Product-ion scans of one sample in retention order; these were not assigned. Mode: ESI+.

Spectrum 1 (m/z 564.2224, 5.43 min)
115.086=5; 116.070=4; 133.097=8; 160.007=4; 198.000=3; 198.022=100; 198.043=2; 226.089=2; 244.100=2; 252.069=14; 270.080=53; 294.090=2; 384.158=6; 402.168=4

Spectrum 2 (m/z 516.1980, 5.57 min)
146.060=5; 188.070=100; 205.097=6; 455.092=4

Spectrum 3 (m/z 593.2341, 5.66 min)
118.065=2; 146.059=8; 155.070=9; 159.091=3; 181.048=3; 188.071=100; 205.097=8; 227.091=13; 269.081=26

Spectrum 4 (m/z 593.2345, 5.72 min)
146.060=11; 155.070=8; 181.050=3; 188.070=100; 205.097=8; 227.091=13; 269.051=2; 269.081=18

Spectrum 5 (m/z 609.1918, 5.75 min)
118.065=4; 146.060=11; 159.092=5; 188.070=100; 205.097=9; 281.273=3; 285.077=8; 360.164=3

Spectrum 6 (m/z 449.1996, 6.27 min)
132.991=5; 287.054=15; 384.040=5; 449.199=100

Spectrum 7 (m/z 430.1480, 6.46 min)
127.158=4; 177.055=17; 182.803=4; 251.124=6; 269.081=100; 269.132=6

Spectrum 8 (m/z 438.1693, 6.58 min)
101.873=4; 118.086=9; 133.064=13; 161.059=14; 168.059=10; 183.082=24; 193.086=14; 201.093=100; 202.100=9; 376.170=9

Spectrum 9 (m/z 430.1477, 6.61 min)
107.017=4; 154.109=4; 269.081=100; 381.098=5

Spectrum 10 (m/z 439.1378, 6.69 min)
137.972=6; 138.054=60; 170.027=39; 214.053=100

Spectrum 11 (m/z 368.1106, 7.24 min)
89.038=4; 117.033=8; 132.926=2; 145.028=61; 149.059=6; 175.040=3; 177.055=100; 207.066=3; 213.189=2

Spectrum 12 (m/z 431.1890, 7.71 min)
86.096=6; 173.092=4; 269.081=100; 269.136=7; 387.203=3; 431.190=48

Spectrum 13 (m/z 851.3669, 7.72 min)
173.132=5; 191.143=4; 203.052=100; 339.306=2; 393.189=35; 437.179=44

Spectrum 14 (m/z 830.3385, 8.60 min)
223.006=12; 247.998=23; 250.065=34; 267.068=31; 268.075=66; 286.087=10; 292.075=19; 310.086=24; 322.086=19; 334.087=41; 340.096=17; 346.087=100; 353.104=9; 412.119=10

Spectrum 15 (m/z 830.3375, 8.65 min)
247.997=62; 250.065=37; 268.076=100; 280.076=37; 292.076=32; 298.087=44; 310.086=29; 322.086=97; 340.097=48; 346.086=44; 353.105=32; 376.097=39; 394.108=38; 412.119=33

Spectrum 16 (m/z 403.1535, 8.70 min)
160.006=46; 162.865=3; 187.144=3; 198.022=100; 208.076=3; 213.075=3; 213.243=3; 214.054=6; 238.775=3; 252.069=9; 270.080=6

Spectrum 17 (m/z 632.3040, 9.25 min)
87.055=5; 166.058=3; 186.085=4; 207.175=3; 231.112=33; 235.757=3; 259.107=24; 262.117=5; 263.285=3; 328.129=13; 345.156=9; 373.150=100; 399.164=5; 444.187=10

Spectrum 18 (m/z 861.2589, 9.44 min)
537.154=100; 699.208=96

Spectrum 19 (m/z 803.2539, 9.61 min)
173.500=11; 173.519=11; 269.081=100; 359.836=2

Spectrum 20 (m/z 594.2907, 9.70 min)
122.059=4; 123.044=9; 127.038=3; 147.044=100; 164.070=21; 165.054=10; 206.081=8; 249.075=4; 255.065=4; 256.068=2; 267.086=4; 270.084=4; 291.087=6; 309.096=5

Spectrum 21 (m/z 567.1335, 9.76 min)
85.028=3; 109.028=3; 127.039=6; 153.018=100; 159.029=2; 179.034=2; 193.049=2; 195.029=6; 219.030=5; 261.040=4; 301.072=31; 319.082=2; 320.068=3; 405.340=2

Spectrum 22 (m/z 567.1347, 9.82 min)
127.039=5; 153.018=100; 167.070=4; 195.030=6; 283.335=3; 301.072=25

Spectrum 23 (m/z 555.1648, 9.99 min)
121.028=6; 160.076=6; 268.073=28; 269.081=18; 295.097=95; 299.091=100; 387.086=18; 388.094=37; 389.101=6; 403.117=8; 415.119=21; 419.112=12; 523.138=23; 555.166=87

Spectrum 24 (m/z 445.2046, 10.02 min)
173.501=17; 173.520=11; 267.313=4; 283.095=4; 445.204=100

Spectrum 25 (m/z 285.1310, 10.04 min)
168.159=2; 199.093=2; 207.116=2; 225.126=2; 227.106=4; 242.057=4; 243.066=1; 243.137=4; 243.164=2; 267.065=5; 270.052=11; 285.131=100

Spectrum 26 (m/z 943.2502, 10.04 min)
153.018=100; 179.035=12; 191.034=14; 195.028=11; 204.833=5; 219.029=21; 249.039=8; 261.040=9; 341.102=29; 362.969=6; 367.086=5; 493.119=8; 601.135=32; 878.637=5

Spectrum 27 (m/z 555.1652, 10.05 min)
267.064=9; 268.073=31; 269.081=22; 285.074=7; 295.097=73; 299.092=100; 373.072=6; 387.087=21; 388.094=39; 389.102=11; 415.118=16; 419.113=11; 523.139=22; 555.165=91

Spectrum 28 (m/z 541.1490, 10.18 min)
121.028=4; 255.066=12; 269.081=81; 295.097=100; 319.098=2; 321.075=2; 383.091=27; 388.093=2; 398.115=53; 405.097=3; 415.118=9; 479.253=4; 523.138=8

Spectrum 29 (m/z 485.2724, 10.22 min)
119.085=5; 157.102=7; 175.148=5; 241.992=5; 269.231=5; 422.239=6; 424.709=6; 439.320=14; 467.263=19; 485.271=100

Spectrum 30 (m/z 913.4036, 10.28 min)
247.047=2; 249.147=3; 293.136=13; 311.147=4; 353.158=7; 395.201=3; 397.147=43; 477.246=19; 479.226=2; 483.798=2; 539.152=4; 539.246=100

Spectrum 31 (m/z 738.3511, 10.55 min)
540.277=4; 558.288=14; 576.298=100; 738.352=2

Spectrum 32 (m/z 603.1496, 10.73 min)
121.028=48; 267.064=6; 269.081=5; 285.075=38; 295.096=98; 303.085=5; 363.087=5; 391.082=9; 405.097=100; 415.119=17; 541.149=93; 541.236=9

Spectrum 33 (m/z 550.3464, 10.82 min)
109.101=3; 111.043=5; 159.116=3; 173.132=4; 219.138=2; 221.145=3; 243.213=2; 244.215=2; 255.211=9; 256.214=13; 274.224=3; 363.225=100; 550.346=68

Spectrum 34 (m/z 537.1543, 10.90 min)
141.158=5; 213.091=7; 236.752=5; 269.081=91; 383.092=52; 398.115=100; 402.112=6; 417.100=6; 537.149=11

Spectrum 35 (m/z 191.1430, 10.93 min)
106.065=58; 112.845=18; 148.165=17; 149.120=100

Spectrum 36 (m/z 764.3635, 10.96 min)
224.111=4; 231.044=7; 242.121=30; 249.222=5; 277.216=13; 295.227=8; 326.215=6; 335.204=6; 344.140=55; 345.148=6; 352.231=23; 409.254=4; 455.258=100; 527.278=7

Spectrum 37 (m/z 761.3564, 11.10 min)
203.052=4; 223.801=3; 283.078=5; 285.095=14; 287.074=5; 329.082=5; 345.078=34; 347.095=100; 443.851=3; 455.259=3; 537.302=5; 599.303=49

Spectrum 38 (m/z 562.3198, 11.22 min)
237.081=1; 250.091=1; 288.105=1; 432.221=1; 472.284=1; 480.293=1; 482.314=1; 490.298=1; 498.305=1; 500.319=3; 508.288=3; 526.298=15; 544.309=12; 562.319=100

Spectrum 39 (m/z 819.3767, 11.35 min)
104.096=5; 121.909=5; 175.147=8; 203.052=100; 315.858=5; 377.193=26; 421.183=41; 457.665=5; 585.588=5

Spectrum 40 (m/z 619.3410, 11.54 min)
112.860=4; 203.853=6; 277.217=8; 283.019=24; 294.211=5; 337.275=8; 412.439=4; 482.308=18; 500.319=32; 583.320=55; 601.331=47; 619.341=100

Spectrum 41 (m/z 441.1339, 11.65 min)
130.096=5; 147.194=4; 338.082=9; 355.078=12; 360.095=9; 363.088=7; 377.090=19; 385.104=13; 397.108=25; 419.121=67; 441.134=100

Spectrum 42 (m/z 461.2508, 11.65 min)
88.899=5; 130.894=5; 242.116=10; 366.360=5; 461.251=100

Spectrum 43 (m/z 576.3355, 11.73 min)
86.960=2; 91.987=2; 179.816=2; 427.682=2; 470.327=2; 514.330=3; 540.314=20; 550.658=2; 558.324=8; 576.335=100

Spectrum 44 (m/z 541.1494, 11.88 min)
121.028=97; 155.010=2; 255.065=100; 269.081=7; 281.081=3; 295.097=90; 415.118=7; 421.128=5; 523.137=5

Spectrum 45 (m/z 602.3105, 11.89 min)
231.043=15; 242.120=30; 277.216=8; 295.228=9; 308.206=8; 309.187=17; 326.217=16; 334.220=12; 335.204=14; 344.140=46; 352.230=37; 409.252=13; 455.257=100; 516.070=7

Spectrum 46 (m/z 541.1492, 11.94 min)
111.044=3; 121.028=82; 155.010=16; 255.065=100; 255.096=2; 269.080=8; 281.082=2; 295.059=5; 295.097=89; 299.258=9; 405.097=3; 415.117=6; 421.132=5; 523.134=3

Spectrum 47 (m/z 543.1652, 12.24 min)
255.065=100; 255.097=3; 281.081=84; 407.113=6; 417.133=22

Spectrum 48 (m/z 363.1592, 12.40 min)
91.641=4; 100.799=3; 127.878=3; 173.497=11; 173.516=26; 307.095=6; 363.160=100

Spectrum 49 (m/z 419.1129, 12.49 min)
121.028=8; 139.900=5; 147.836=5; 149.023=17; 299.091=100; 374.245=21

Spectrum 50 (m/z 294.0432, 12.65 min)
151.039=100; 151.112=12; 152.115=7; 173.075=6

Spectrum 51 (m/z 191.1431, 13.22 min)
86.127=6; 86.312=5; 99.389=6; 107.049=18; 135.044=100; 173.511=52; 177.773=6

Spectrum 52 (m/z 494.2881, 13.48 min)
83.076=5; 89.066=6; 218.885=6; 304.263=26; 322.274=100

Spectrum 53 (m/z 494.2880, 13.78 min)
115.845=4; 142.107=3; 196.134=5; 304.263=14; 322.274=100; 356.153=4; 452.127=5

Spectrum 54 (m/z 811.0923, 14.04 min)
114.115=5; 154.892=6; 157.982=6; 340.004=16; 397.063=100; 441.052=34; 441.115=8; 635.386=7; 749.357=6

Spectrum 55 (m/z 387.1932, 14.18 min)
83.049=7; 101.059=4; 147.117=2; 175.015=100; 181.026=2; 193.026=3; 227.047=10; 231.078=15; 275.069=26; 331.132=43; 331.175=2

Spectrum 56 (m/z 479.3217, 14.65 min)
128.921=4; 158.807=4; 333.197=4; 398.324=4; 435.180=100; 436.185=9

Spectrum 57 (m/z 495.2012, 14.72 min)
127.913=6; 184.073=18; 309.076=22; 435.177=9; 495.202=100

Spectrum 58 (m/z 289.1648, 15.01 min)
83.085=25; 141.112=4; 173.096=6; 243.174=100; 271.170=22

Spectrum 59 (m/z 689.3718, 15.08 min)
430.003=3; 437.483=4; 441.006=3; 527.318=44; 689.372=100

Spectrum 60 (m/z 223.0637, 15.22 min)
95.476=15; 154.241=15; 173.498=66; 173.517=100; 197.197=18; 209.011=27

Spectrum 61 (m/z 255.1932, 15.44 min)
83.085=75; 93.070=58; 95.085=71; 97.101=100; 102.864=49; 107.085=72; 145.908=57; 194.243=49

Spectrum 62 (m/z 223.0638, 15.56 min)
90.321=42; 146.720=41; 148.519=72; 159.613=41; 173.511=100; 189.225=43; 204.286=43

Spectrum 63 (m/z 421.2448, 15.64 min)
85.101=8; 138.115=6; 149.023=24; 150.026=18; 151.027=10; 155.010=11; 236.127=13; 253.129=7; 270.979=7; 280.063=6; 290.188=7; 291.194=100; 375.251=7; 376.259=45

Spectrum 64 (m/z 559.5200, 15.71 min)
84.011=6; 84.080=6; 123.116=31; 258.870=5; 420.384=31; 486.431=100; 557.050=6; 559.521=28

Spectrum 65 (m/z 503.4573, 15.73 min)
101.055=3; 114.884=3; 123.116=26; 207.787=3; 364.321=27; 430.368=100; 503.458=20

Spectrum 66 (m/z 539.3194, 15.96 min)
108.029=4; 223.063=6; 225.042=11; 299.061=12; 300.062=9; 308.307=5; 318.656=5; 343.977=4; 523.723=4; 539.320=100

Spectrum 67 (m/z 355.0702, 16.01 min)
91.057=50; 109.101=13; 129.125=5; 268.978=20; 283.157=5; 285.010=100; 303.021=9; 308.903=7

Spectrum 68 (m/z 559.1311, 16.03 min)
107.003=5; 123.116=20; 126.980=4; 304.000=5; 420.384=16; 427.046=4; 486.431=67; 559.132=100

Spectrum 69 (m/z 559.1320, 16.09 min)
123.116=11; 165.090=3; 233.189=6; 277.216=3; 283.761=3; 287.010=3; 308.682=3; 420.383=9; 486.431=37; 559.131=100

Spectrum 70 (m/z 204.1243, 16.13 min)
81.044=4; 90.947=24; 108.958=6; 113.963=69; 121.028=21; 131.974=28; 135.117=5; 149.023=100; 190.080=4

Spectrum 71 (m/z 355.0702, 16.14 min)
91.057=48; 113.059=3; 127.127=3; 129.848=3; 192.059=3; 202.229=3; 266.999=4; 268.978=20; 285.010=100; 303.020=10; 308.902=4

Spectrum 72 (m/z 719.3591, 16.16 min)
168.168=5; 259.193=5; 337.024=36; 393.085=32; 458.812=6; 469.117=21; 486.222=6; 525.179=85; 559.796=7; 581.243=100; 645.501=5

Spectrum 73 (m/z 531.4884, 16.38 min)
123.116=42; 299.968=6; 347.340=6; 392.353=28; 458.400=100; 531.489=35

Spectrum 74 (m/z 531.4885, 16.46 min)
123.116=28; 240.251=5; 282.740=6; 337.707=6; 392.353=27; 458.399=100; 531.488=36

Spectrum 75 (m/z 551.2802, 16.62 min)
160.982=19; 221.003=5; 301.211=24; 375.245=5; 406.823=5; 491.261=11; 529.582=6; 533.270=19; 551.281=100

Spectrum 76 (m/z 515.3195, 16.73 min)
287.026=4; 418.369=4; 515.320=100

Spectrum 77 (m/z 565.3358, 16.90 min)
131.099=5; 192.816=5; 281.294=8; 282.279=62; 309.325=12; 310.310=54; 327.338=6; 533.442=5; 565.335=100

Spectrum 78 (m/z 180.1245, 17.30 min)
98.961=11; 104.955=3; 115.964=10; 116.972=100; 180.124=6

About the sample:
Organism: Sorghum bicolor
MS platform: Orbitrap Fusion
Preparation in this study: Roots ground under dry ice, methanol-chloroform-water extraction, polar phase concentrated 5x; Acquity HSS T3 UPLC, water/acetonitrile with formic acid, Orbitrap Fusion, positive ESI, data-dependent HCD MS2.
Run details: material: root; method: HSS T3 reversed-phase LC, positive ESI, Orbitrap Fusion; strain: accession PI56
Title: Sorghum Root Metabolomics
Tags: Sorghum, root, plant
Accession: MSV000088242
